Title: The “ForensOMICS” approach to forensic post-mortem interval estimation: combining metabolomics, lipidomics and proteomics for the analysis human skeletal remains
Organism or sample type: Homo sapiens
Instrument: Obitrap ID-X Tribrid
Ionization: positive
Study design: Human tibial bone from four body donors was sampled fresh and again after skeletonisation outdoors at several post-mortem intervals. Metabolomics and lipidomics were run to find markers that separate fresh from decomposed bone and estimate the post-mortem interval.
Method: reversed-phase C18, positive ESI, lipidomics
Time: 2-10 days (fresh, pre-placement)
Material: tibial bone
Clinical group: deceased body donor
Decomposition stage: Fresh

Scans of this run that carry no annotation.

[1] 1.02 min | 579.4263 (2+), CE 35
117.091:8 131.070:7 133.086:100 173.462:53 177.112:52 199.125:8 221.138:43 229.651:6 243.151:9 283.174:8 285.089:6 309.191:9 313.309:18 357.336:8 397.241:8 652.412:10 696.439:8 723.438:10 740.461:10 784.495:10 876.662:11 920.692:8

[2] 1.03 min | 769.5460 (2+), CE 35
133.086:100 173.456:44 173.465:34 177.112:48 199.125:9 207.639:8 221.138:24 283.174:8 309.191:10 341.342:19 385.367:9 397.242:8 761.534:15 769.545:22 960.594:9 1036.767:8 1048.634:13 1215.361:8 1257.902:8 1300.938:8 1345.948:8 1389.959:9

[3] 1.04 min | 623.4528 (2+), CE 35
117.091:18 133.086:100 134.089:13 173.455:29 173.465:24 177.112:55 178.116:12 199.125:9 221.138:35 221.640:11 265.165:12 283.175:15 313.310:10 327.202:11 353.217:11 357.336:9 494.806:9 615.434:9 784.491:10 785.489:9 965.716:11 1009.739:10

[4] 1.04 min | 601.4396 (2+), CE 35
117.091:9 131.070:7 133.086:100 134.089:14 155.099:6 173.457:32 173.466:9 177.112:38 178.115:6 221.138:27 221.640:7 313.310:7 357.338:9 358.341:6 417.261:7 472.790:10 593.429:7 697.441:7 724.445:7 829.518:7 921.688:6 965.711:9

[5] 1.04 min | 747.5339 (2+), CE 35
133.086:100 134.089:15 161.117:11 173.458:62 177.112:42 221.138:24 221.640:10 239.149:8 283.175:10 283.194:8 305.626:8 341.343:9 547.335:8 637.031:9 749.041:15 749.535:24 793.127:9 847.735:8 1057.459:9 1138.703:11 1139.052:8 1258.901:8

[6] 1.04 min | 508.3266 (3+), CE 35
133.086:78 137.548:8 140.720:9 157.550:9 158.036:10 173.454:42 173.463:100 177.112:42 185.960:11 199.125:20 208.566:11 221.139:25 236.833:14 239.149:26 265.164:12 279.254:11 332.054:12 491.431:78 549.423:11 917.563:12

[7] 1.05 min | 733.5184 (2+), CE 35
133.086:100 134.089:18 145.078:13 147.334:12 147.343:20 147.354:36 147.363:25 147.373:17 147.383:16 155.099:13 173.457:71 173.466:21 177.112:42 221.139:22 256.395:15 283.175:15 313.310:19 326.330:11 360.103:12 540.390:14 735.021:26 800.261:15

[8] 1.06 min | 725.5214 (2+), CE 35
133.086:100 134.089:9 173.458:26 175.096:7 177.112:51 199.125:15 221.138:29 251.665:7 283.175:12 309.190:7 341.342:15 353.218:7 385.368:10 717.509:14 725.523:8 828.511:7 916.565:9 917.573:7 960.592:9 1004.619:7 1080.793:8 1168.852:8

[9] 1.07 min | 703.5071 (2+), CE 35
122.939:7 128.346:7 133.086:88 136.620:7 161.794:7 173.460:100 177.112:23 180.368:8 221.139:9 259.303:8 264.150:8 313.085:10 395.717:10 480.424:10 584.158:9 598.610:9 615.993:9 659.949:10 680.216:11 694.995:9 806.260:9 1029.540:10

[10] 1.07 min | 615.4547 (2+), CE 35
133.086:86 134.089:10 157.545:9 173.457:100 173.466:22 177.112:56 199.125:16 203.167:11 221.138:30 229.652:18 256.460:10 283.175:12 341.343:11 376.788:10 385.369:11 415.255:14 544.826:12 598.455:20 727.320:12 784.493:13 828.513:14 1037.768:14

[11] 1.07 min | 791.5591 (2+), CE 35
133.086:57 135.797:11 141.665:8 157.131:8 173.457:100 173.466:23 177.112:26 180.398:9 198.216:8 212.522:10 221.138:17 224.277:9 270.042:12 310.233:10 360.808:10 364.815:10 513.033:11 542.607:12 667.901:11 974.087:10 1052.869:11 1071.230:10

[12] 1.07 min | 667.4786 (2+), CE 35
124.080:17 131.628:14 133.086:100 134.089:12 134.310:12 135.721:13 139.508:11 139.828:14 173.455:77 173.465:68 177.112:46 196.246:13 206.761:12 221.138:20 241.907:15 341.536:16 476.631:18 489.871:14 499.536:14 511.227:15 573.909:17 576.370:15

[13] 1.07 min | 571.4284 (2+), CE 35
107.217:5 108.003:5 112.147:5 115.620:6 117.091:6 133.086:69 134.793:6 173.460:100 177.112:27 184.195:8 192.068:8 304.406:9 389.722:8 395.776:7 428.261:15 510.565:9 554.432:9 566.586:8 649.552:9 679.160:8 1102.934:9

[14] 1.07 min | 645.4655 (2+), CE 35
133.086:100 147.344:16 147.355:42 147.364:24 147.375:16 149.953:12 159.201:12 173.454:22 173.463:75 177.112:57 178.869:13 199.125:21 200.658:13 210.145:13 221.139:38 238.259:15 281.319:13 313.311:34 315.137:14 376.259:15 529.408:14 636.951:20

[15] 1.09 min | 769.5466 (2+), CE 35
131.070:7 133.086:100 173.459:48 177.112:58 199.125:9 221.138:36 251.665:9 309.192:9 341.342:14 353.216:7 385.368:8 397.243:7 761.031:7 761.535:13 769.546:23 872.544:8 873.542:7 1048.648:6 1049.650:9 1124.827:7 1213.881:8 1300.925:6

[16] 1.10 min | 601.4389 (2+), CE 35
117.091:14 123.570:10 131.070:12 133.086:94 134.090:10 142.262:10 168.946:12 173.457:100 177.112:40 199.125:14 221.139:27 222.668:13 283.174:17 387.233:13 548.527:14 792.370:15 921.692:16

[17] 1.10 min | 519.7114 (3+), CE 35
132.091:9 133.086:68 140.542:8 145.979:8 152.910:11 167.788:11 168.877:9 173.461:100 177.112:40 200.121:10 207.706:10 280.999:12 456.675:11 503.307:27 557.857:13 1057.583:11 1059.615:11 1150.256:16 1356.523:11

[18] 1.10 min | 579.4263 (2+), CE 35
117.091:13 133.086:71 158.190:10 173.459:100 177.112:27 183.531:9 193.531:10 205.261:10 221.138:20 252.403:9 253.748:11 265.163:11 284.351:11 305.906:10 337.775:11 359.346:12 363.286:9 433.119:10 554.089:12 571.415:16 628.645:11 968.599:12

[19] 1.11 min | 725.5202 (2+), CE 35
131.070:7 133.086:96 173.462:100 175.096:9 177.112:35 199.125:17 203.841:8 221.138:24 230.089:7 265.165:7 327.201:11 341.342:16 385.369:8 397.240:8 412.140:7 717.011:9 725.521:12 805.474:7 1004.620:8 1080.796:9 1130.069:8 1213.880:19

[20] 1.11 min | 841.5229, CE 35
89.060:100 127.943:33 133.086:61 146.882:31 158.950:40 177.111:54 180.918:34 252.840:43 281.272:47 293.208:49 359.898:41 457.951:45 628.194:46

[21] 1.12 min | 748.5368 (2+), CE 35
133.086:38 147.635:10 173.458:100 176.883:10 199.150:10 343.851:11 345.318:11 420.298:13 457.166:12 697.138:14 750.541:26 762.544:15 787.751:18 811.496:13 901.322:12 1097.627:14 1217.826:15 1305.878:15 1453.949:26 1454.967:15

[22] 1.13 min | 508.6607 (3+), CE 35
133.086:100 143.815:11 152.427:10 155.798:10 165.321:11 173.455:73 173.464:70 177.112:50 195.205:11 196.760:12 221.138:44 491.431:66 549.181:12 804.166:15 1502.157:14

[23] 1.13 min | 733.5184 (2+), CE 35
130.341:9 131.070:11 133.086:95 134.089:15 140.378:8 171.700:10 173.456:100 173.466:41 177.112:44 196.897:13 221.138:31 278.802:16 283.175:12 294.014:11 313.310:13 353.218:13 509.178:13 574.686:24 735.022:20 1116.552:15 1231.342:17 1283.607:15

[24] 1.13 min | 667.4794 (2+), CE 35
133.086:100 134.089:20 160.082:10 173.457:92 177.112:35 178.115:10 221.137:12 221.641:10 254.214:10 276.884:10 306.015:10 306.851:14 318.783:11 352.936:12 357.339:12 464.645:12 478.993:12 484.543:12 545.339:11 659.971:14 860.739:13 1010.755:14

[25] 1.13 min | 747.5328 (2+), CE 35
128.009:10 133.086:100 169.643:10 173.456:90 173.465:58 177.112:52 187.301:11 194.444:10 199.125:17 221.138:50 327.200:14 341.342:14 355.794:15 377.807:20 431.801:12 441.268:15 581.087:14 739.522:30 914.335:14 993.748:17 1124.820:15 1212.868:18

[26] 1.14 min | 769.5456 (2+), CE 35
133.086:31 146.609:5 150.515:5 163.346:5 169.912:9 173.460:100 177.112:11 220.421:7 220.908:7 225.428:6 229.008:7 323.523:8 330.887:8 347.841:8 432.544:7 464.984:7 672.568:8 1249.041:10 1475.601:8

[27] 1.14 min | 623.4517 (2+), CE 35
117.091:22 119.918:13 120.008:9 121.727:9 123.663:12 124.625:11 132.684:13 133.086:100 154.593:14 160.773:13 171.965:14 173.455:68 173.465:81 177.112:32 221.138:25 225.457:15 245.430:17 305.426:14 486.558:20 778.019:16

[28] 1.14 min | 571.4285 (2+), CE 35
111.513:8 113.832:11 133.086:34 163.971:12 173.455:81 173.464:100 177.112:37 190.185:11 221.138:29 221.639:13 223.778:13 245.724:16 271.159:13 353.215:14 387.220:17 545.963:16 646.874:17 708.963:17 717.295:15 802.257:14

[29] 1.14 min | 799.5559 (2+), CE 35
133.086:79 136.070:8 153.162:9 173.462:100 177.112:28 221.138:13 226.467:11 239.964:11 240.290:9 251.016:10 300.285:11 313.310:19 314.142:11 500.069:10 670.448:13 791.544:18 799.559:13 989.697:12 1041.365:15 1169.366:12

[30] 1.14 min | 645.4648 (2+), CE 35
117.091:21 133.086:100 147.338:30 147.348:37 147.358:87 147.367:42 147.377:43 168.459:21 173.455:68 173.464:97 177.112:29 186.001:22 210.803:28 247.025:22 257.864:27 287.463:27 304.395:22 317.574:24 429.426:25 662.268:26 797.431:30 1073.402:29
